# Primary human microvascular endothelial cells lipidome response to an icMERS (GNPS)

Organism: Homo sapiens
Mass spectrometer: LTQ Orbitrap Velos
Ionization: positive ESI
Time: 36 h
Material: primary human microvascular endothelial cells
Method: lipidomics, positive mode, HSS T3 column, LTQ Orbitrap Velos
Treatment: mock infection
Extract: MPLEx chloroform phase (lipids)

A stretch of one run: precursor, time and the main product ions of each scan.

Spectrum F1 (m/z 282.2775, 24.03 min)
265.262:100 247.240:54 149.156:4 163.173:4 184.198:3 198.228:3 212.156:3

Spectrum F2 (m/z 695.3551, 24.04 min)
678.483:100 686.940:49 635.517:32 677.430:19 639.300:18 311.358:15 283.302:9 687.582:7 637.512:4 650.469:3 660.589:3 608.580:3 636.592:3 659.441:3

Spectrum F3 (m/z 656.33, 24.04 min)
377.263:100 583.242:91 227.201:80 639.313:75 376.261:46 611.430:42 292.204:35 550.667:35 582.238:35 526.168:32 438.424:31 404.755:31 148.871:27 212.038:26

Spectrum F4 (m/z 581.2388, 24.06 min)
525.180:100 581.243:88 393.086:61 337.024:47 469.118:29 526.184:23 239.047:10 147.117:9 394.090:8 470.121:5 338.027:5 295.109:5

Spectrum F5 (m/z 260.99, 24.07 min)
260.991:100 177.163:90 135.080:77 163.148:75 243.210:72 177.090:68 135.116:64 149.059:63 191.179:63 121.101:56 123.116:48 191.107:46 95.085:45 205.120:44

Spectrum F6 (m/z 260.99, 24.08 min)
243.249:100 177.115:59 191.160:52 135.091:40 149.141:33 163.204:27 219.233:21 151.142:14 233.038:13 121.147:10 123.167:10 165.160:9 203.177:8 217.241:8

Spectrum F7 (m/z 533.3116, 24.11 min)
420.304:100 392.323:63 421.309:49 378.305:24 377.300:23 123.117:21 517.397:19 475.407:16 419.301:16 515.404:14 171.808:13 151.146:12 410.298:11 283.222:10

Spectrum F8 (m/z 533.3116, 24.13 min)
515.338:100 420.355:47 421.373:30 392.339:21 419.358:14 475.464:12 516.309:12 445.458:8 497.510:8 524.986:7 473.376:7 378.401:6 379.307:5 391.350:5

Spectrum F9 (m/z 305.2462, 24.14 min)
305.246:100 175.111:89 151.075:67 135.080:52 165.091:50 259.241:24 149.096:16 109.101:13 203.142:13 147.080:12 161.096:9 287.236:8 189.127:7 177.127:7

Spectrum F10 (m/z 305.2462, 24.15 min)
175.170:100 287.267:87 259.237:57 135.095:27 165.115:23 151.100:21 177.144:20 149.128:19 203.196:11 231.182:9 163.111:7 217.216:7 139.145:6 179.150:5

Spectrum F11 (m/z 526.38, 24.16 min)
470.120:100 184.073:93 526.372:51 104.106:41 185.076:38 186.077:24 469.117:18 508.364:14 239.046:13 105.110:12 240.049:11 465.234:6 337.023:4 338.027:4

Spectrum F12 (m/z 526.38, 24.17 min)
508.395:100 470.150:18 184.061:15 507.551:7 185.055:6 506.393:4 186.043:4 509.373:4 469.152:3

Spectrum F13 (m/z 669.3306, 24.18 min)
369.181:100 181.026:55 557.205:36 613.267:35 313.119:28 301.155:17 245.093:13 501.142:10 283.109:9 227.046:5 669.330:5 283.262:4 147.116:3

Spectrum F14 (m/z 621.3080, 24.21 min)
565.332:100 566.322:25 612.336:7 603.538:5

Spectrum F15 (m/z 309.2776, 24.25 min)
291.245:100 165.148:20 273.263:19 263.299:14 183.146:12 207.248:11 225.205:11 151.125:10 179.204:9 253.202:9 193.145:8 123.106:8 211.162:8 239.279:7

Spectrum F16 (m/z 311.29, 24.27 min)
293.297:100 275.274:57 191.169:22 149.111:17 151.159:14 123.120:13 97.129:12 109.133:11 165.184:11 111.139:9 137.089:8 167.150:8 179.230:8 95.093:8

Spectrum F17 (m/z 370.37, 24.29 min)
352.387:100 353.269:62 324.364:7 314.201:5 355.138:5 325.328:4 155.195:4 183.135:3

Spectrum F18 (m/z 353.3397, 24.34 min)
109.101:100 123.117:81 151.148:63 111.116:52 97.101:50 137.132:48 95.085:43 191.179:39 149.132:31 165.163:20 127.111:19 125.132:15 193.195:14 135.117:12

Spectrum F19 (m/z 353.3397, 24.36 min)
151.165:100 335.378:85 109.139:76 317.379:75 193.242:71 123.138:68 165.187:50 137.148:47 191.222:42 95.133:37 111.127:28 179.226:25 125.118:24 309.324:22

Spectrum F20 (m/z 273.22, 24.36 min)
255.203:100 201.173:58 165.141:44 245.261:35 191.149:35 217.146:29 203.122:21 147.083:16 177.221:13 199.156:13 135.037:12 149.136:12 189.155:11 163.196:11

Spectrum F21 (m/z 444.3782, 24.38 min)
444.380:100 426.423:73 427.277:49 389.230:21 388.255:18 381.336:17 399.315:14 409.278:10 324.687:8 318.298:8 363.441:8 333.337:6 149.077:6 237.156:6

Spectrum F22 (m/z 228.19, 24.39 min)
211.170:100 193.180:96 175.177:40 97.136:4 151.182:3

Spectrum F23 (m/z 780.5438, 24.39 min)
309.278:100 227.200:15 171.138:12

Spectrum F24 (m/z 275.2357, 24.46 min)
257.218:100 165.145:30 123.087:28 201.193:17 191.169:10 151.139:9 111.130:7 219.142:7 193.220:7 149.148:6 179.220:5 109.115:4 205.222:4 135.140:4

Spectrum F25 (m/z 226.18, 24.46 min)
226.180:100 173.132:30 208.169:23 209.153:22 163.148:14 191.143:12 180.174:11 95.085:8 107.085:7 198.185:5 131.085:5 149.132:4 181.158:4 121.101:3

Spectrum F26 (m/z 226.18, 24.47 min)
208.198:100 209.173:56 173.171:34 191.147:32

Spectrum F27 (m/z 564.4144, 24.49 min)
480.427:100 508.398:42 547.491:42 546.664:8 309.367:8 481.378:5

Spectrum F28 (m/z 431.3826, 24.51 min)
244.095:100 375.244:58 431.383:31 173.129:31 413.329:24 228.224:20 209.147:15 163.176:13 191.143:8 226.155:7 149.113:6 386.298:6 414.333:5 95.119:5

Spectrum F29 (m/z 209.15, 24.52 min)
191.115:100 173.114:60 149.061:23 163.147:14 167.060:10 192.196:8 125.110:5 147.075:4 153.062:4 107.075:4 111.130:4 109.084:4 181.210:4 131.141:4

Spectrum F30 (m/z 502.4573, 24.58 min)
390.348:100 363.335:46 389.424:9 140.150:7 251.218:3

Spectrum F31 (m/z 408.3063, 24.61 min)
391.381:100 390.401:88 250.207:84 221.205:83 362.356:60 266.209:55 406.371:45 249.212:28 222.206:25 220.258:17 372.390:13 363.356:10 334.370:10 248.289:7

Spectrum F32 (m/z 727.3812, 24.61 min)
669.329:100 613.267:88 369.181:32 184.073:24 544.401:11 557.205:9 370.188:8 264.052:5 207.764:5 92.061:5 509.493:5 120.876:4 153.826:4 164.182:4

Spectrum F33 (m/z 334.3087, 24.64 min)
334.309:100 180.174:66 166.159:50 95.085:38 109.101:28 306.315:27 124.112:19 123.117:18 169.159:17 141.127:17 155.143:17 127.111:16 316.299:13 138.128:13

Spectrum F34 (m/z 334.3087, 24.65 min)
316.358:100 208.163:30 194.202:24 141.130:10 127.059:7 234.187:5 123.032:5 168.199:4 218.177:4 192.241:4 246.278:4 306.369:3 95.084:3 222.185:3

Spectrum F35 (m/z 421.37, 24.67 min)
403.335:100 376.260:49 385.345:14 151.111:6 279.310:5 277.267:5 293.293:5 375.308:4 363.330:4 265.276:4 333.366:4 235.276:4 404.286:4 319.363:4

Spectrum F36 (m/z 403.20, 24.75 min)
347.171:100 385.355:24 291.085:7 348.196:6 329.259:5

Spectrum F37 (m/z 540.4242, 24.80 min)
340.320:100 540.424:22 123.117:19 283.263:12 366.336:5 300.289:4

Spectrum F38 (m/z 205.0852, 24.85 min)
149.065:100 135.128:61 163.096:18 187.235:13 109.098:10

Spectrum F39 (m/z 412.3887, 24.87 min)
394.368:100 99.091:94 356.228:75 140.143:60 149.060:55 356.394:50 109.102:42 248.192:35 307.256:35 120.108:35

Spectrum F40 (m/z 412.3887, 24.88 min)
394.406:100 395.368:75 356.376:33 367.352:22 377.362:11 290.310:10 352.338:9 349.412:8 366.431:6 328.246:6 286.261:5 370.276:5 396.279:4 324.388:4

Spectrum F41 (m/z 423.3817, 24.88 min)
109.101:100 123.116:66 405.371:61 151.148:52 95.085:45 137.132:37 111.116:33 97.101:30 163.148:29 137.096:26 121.101:23 111.080:23 149.132:22 139.111:21

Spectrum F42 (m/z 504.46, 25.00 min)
391.390:100 392.369:54 364.378:37 390.435:30 443.280:28 461.293:24 365.356:20 459.264:17 363.440:11 486.441:8 140.127:7 141.122:5

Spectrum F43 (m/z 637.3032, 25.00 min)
393.085:100 581.235:99 525.175:96 337.023:86 353.187:82 165.031:44 469.116:32 637.297:26 297.124:22 147.116:21 241.062:16 581.315:10 239.046:10 310.281:7

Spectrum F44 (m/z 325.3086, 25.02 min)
325.308:100 109.101:26 123.117:24 95.085:20 97.101:16 137.132:15 111.117:13 307.298:12 149.132:10 163.148:10 121.101:10 135.117:9 151.148:8 135.080:8

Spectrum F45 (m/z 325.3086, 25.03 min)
307.290:100 289.300:25 123.099:12 137.109:11 308.263:6 109.137:6 163.158:5 95.108:5 191.229:5 181.190:5 249.301:4 111.151:4 267.295:4 99.133:3

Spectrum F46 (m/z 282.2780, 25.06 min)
265.276:100 247.266:52 212.227:4 163.193:3 135.122:3

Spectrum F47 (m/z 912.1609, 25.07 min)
538.130:100 556.141:32 340.007:11 895.094:9

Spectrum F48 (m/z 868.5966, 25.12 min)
227.166:100 851.697:37 851.036:10 683.637:7 487.384:4 309.250:4 531.359:4

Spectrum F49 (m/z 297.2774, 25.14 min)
279.241:100 297.280:40 265.231:40 261.257:22 213.119:15 227.209:14 241.206:11 199.191:10 185.187:9 247.232:8 111.117:6 191.186:5 255.239:5 151.191:4

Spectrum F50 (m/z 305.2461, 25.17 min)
305.246:100 175.111:47 151.075:32 135.080:30 165.091:25 149.096:11 203.143:9 109.101:6 161.096:5 147.080:5 179.106:5 189.127:4 177.127:4 287.236:4

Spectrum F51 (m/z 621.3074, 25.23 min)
565.315:100 566.317:28 612.325:8 603.581:4

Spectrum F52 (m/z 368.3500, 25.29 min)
350.364:100 228.199:23 326.380:20 351.325:13 312.274:10 336.369:9 332.401:7 270.337:5 123.139:5 323.342:4 327.344:3 322.280:3 337.309:3

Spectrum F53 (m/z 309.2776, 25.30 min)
309.277:100 291.268:13 109.101:12 123.117:12 137.132:11 183.138:11 97.101:10 95.085:10 111.116:7 165.164:7 151.148:6 113.059:5 179.179:4 207.174:4

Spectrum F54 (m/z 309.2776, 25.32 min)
291.271:100 165.137:19 263.270:17 273.240:14 183.151:12 225.275:11 207.178:10 179.222:10 151.140:9 239.273:9 109.085:8 137.124:8 193.150:7 197.134:7

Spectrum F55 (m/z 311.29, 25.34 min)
293.251:100 275.267:57 149.134:17 123.126:15 151.161:14 109.135:12 97.133:11 165.178:11 111.074:9 125.127:9 95.110:8 177.168:8 137.123:7 255.190:7

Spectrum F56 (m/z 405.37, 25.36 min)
387.371:100 405.367:75 266.158:16 195.039:12 123.094:12 349.299:12 388.299:9 369.354:9 248.137:9 347.407:9 109.096:8 151.189:8 261.256:7 149.092:7

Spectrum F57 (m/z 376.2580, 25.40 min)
358.289:100 359.237:25 293.252:15 357.410:12 250.180:9 236.275:8 292.283:8 341.296:8 320.194:7 302.275:7 221.181:6 229.201:5 173.106:4 155.128:4

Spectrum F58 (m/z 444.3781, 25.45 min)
426.353:100 427.247:61 389.336:46 388.281:39 399.315:26 318.233:18 387.381:17 381.327:16 398.435:13 123.109:13 297.165:12 251.730:12 370.354:11 275.246:11

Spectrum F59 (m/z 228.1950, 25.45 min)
175.148:100 210.185:61 193.158:58 228.195:57 95.085:53 109.101:51 211.169:27 97.101:20 133.101:19 151.148:16 119.085:14 147.117:11 137.096:9 123.116:8

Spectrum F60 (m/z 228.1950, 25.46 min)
211.137:100 193.162:91 175.162:35 210.231:14 151.126:4 97.122:3

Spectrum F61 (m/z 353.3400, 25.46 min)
109.101:100 123.117:89 151.148:84 111.116:63 97.101:58 137.132:54 95.085:42 191.179:39 149.132:34 165.163:30 127.111:24 125.132:17 163.148:15 177.163:14

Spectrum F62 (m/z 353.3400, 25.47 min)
335.323:100 151.156:54 317.313:43 109.063:34 123.097:32 193.152:28 191.140:22 165.116:21 95.093:17 137.124:16 309.293:15 233.188:14 111.084:14 293.228:11

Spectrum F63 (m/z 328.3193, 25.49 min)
328.320:100 282.315:43 268.299:24 267.267:23 310.310:22 286.309:7 310.345:5 97.101:4 109.101:4 298.310:3 95.085:3 286.216:2 254.283:2 123.116:2

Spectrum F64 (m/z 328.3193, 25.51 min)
310.369:100 282.353:10 311.354:8 293.341:6 286.347:3

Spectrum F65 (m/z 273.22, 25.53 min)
255.239:100 217.250:38 245.258:37 229.236:19 203.193:11 189.232:11 231.264:10 191.235:9 167.195:9 159.174:8 199.220:7 173.172:7 135.132:7 213.252:7

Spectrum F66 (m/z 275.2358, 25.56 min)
257.255:100 123.078:47 165.157:29 111.095:26 201.214:16 191.169:15 219.250:9 193.140:7 175.210:6 163.142:5 177.215:5 179.159:4

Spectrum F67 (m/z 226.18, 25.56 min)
226.180:100 173.132:30 208.169:22 209.153:22 163.148:15 191.143:12 180.174:10 107.085:8 95.085:8 198.185:6 181.158:5 131.085:4 149.132:4 121.101:3

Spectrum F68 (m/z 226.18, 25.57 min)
208.169:100 209.139:56 173.149:38 191.162:34 163.153:3

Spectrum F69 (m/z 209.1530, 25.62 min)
191.192:100 173.155:50 149.093:27 167.100:13 163.162:13 95.087:8 192.195:6 147.154:6 153.166:4 109.103:4 111.143:4 125.135:3

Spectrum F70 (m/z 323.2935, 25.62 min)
323.293:100 109.101:41 113.059:37 123.116:36 137.132:31 95.085:24 155.106:23 305.283:22 151.148:22 137.096:17 277.288:16 165.163:15 97.101:14 111.116:14

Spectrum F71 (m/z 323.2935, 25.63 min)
305.237:100 277.298:30 287.259:17 239.189:17 197.126:15 249.224:14 225.144:12 211.214:12 183.136:11 267.169:11 253.180:11 137.117:11 165.184:10 151.138:10

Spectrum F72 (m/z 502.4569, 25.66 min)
390.372:100 363.344:46 140.162:7 251.225:3

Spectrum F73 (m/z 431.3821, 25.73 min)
244.084:100 312.320:44 413.363:33 173.122:32 311.317:26 228.168:18 209.145:14 163.132:13 226.210:9 414.300:9 191.107:8 375.276:8 149.147:7 403.348:6

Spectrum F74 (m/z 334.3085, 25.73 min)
334.309:100 180.174:25 306.315:20 166.159:17 194.190:15 316.299:11 141.127:10 109.101:9 127.111:9 95.085:8 208.169:8 123.117:7 194.154:6 124.112:6

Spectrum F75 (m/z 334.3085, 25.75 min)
316.311:100 194.177:46 208.188:39 180.234:12 306.361:11 141.119:10 127.057:8 222.236:7 204.167:5 192.141:4 168.094:4 246.208:4 95.066:4 81.099:4

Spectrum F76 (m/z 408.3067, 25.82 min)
390.393:100 221.147:85 250.163:84 266.154:71 362.331:69 406.308:39 249.191:27 391.360:25 222.212:23 363.340:23 220.179:20 350.338:15 334.266:12 372.449:10

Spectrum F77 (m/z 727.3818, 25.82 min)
613.267:100 369.181:70 557.204:42 669.329:36 181.025:14 301.155:10 313.118:9 544.404:6 501.145:6 283.107:6 184.072:5 245.093:4 576.220:4 181.081:4

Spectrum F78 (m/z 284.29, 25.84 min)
284.294:100 267.259:1 249.248:1 266.257:1

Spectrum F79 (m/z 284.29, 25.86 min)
266.273:100 267.269:60 249.257:27 228.291:14 214.269:11 200.167:10 199.195:7 242.184:6 224.103:5 213.190:5 185.240:5 123.072:4 140.181:3 181.113:3

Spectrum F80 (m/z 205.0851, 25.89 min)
149.031:100 135.128:69 187.119:21 177.204:7 121.120:4 123.146:4

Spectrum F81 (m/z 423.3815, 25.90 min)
405.371:100 109.101:52 123.116:39 151.148:37 95.085:23 137.132:21 387.361:19 111.116:17 163.148:15 97.101:15 191.179:13 149.132:12 111.080:11 139.111:10

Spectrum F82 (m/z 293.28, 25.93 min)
275.278:100 167.165:35 293.278:34 191.170:33 123.144:16 109.122:12 97.097:11 149.173:10 177.195:10 151.176:10 137.109:9 165.200:9 125.096:8 235.245:8

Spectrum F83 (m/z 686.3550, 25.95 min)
626.573:100 574.517:37 669.582:33 668.794:21 311.245:19 677.872:11 668.043:10 627.588:8 514.529:8 489.541:7 635.795:6 515.397:6 628.573:5 678.604:5

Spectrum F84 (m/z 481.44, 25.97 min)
463.379:100 464.464:26 435.400:18 393.399:12 445.451:11 421.438:8 425.378:8 423.381:6 417.391:6 449.390:5 382.250:5 407.326:4 436.426:3

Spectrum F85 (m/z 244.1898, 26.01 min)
163.148:100 181.158:79 97.101:35 121.101:22 227.164:21 107.085:14 95.085:13 198.185:11 111.080:8 111.116:8 125.096:7 97.064:5 93.069:5 109.101:5

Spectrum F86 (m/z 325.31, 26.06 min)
325.308:100 109.101:34 123.117:30 95.085:23 97.101:17 149.132:15 111.116:15 137.132:14 135.117:11 163.148:11 121.101:11 151.148:9 307.299:9 135.080:8

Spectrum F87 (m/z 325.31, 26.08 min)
307.294:100 289.279:30 123.149:13 137.180:13 283.285:9 109.119:8 308.304:7 111.090:7 191.185:7 165.175:7 163.156:6 149.192:6 205.191:6 249.272:5

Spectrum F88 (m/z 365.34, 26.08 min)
123.117:100 109.101:62 307.299:40 151.148:38 347.329:36 137.132:35 95.085:31 323.330:29 165.163:24 111.116:24 97.101:20 191.179:16 149.132:14 163.148:13

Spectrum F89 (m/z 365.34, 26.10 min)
347.313:100 307.280:25 123.116:19 329.402:15 165.213:10 109.093:10 151.117:9 309.293:8 253.148:5 305.288:5 137.135:5 207.187:4 281.210:4 319.383:4

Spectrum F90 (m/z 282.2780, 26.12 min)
265.288:100 247.279:56 212.246:5 198.232:4 184.158:4 265.897:4 226.258:3 163.149:3 149.131:3 156.136:3

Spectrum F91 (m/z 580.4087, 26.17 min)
496.401:100 524.392:18 562.429:12 525.266:4
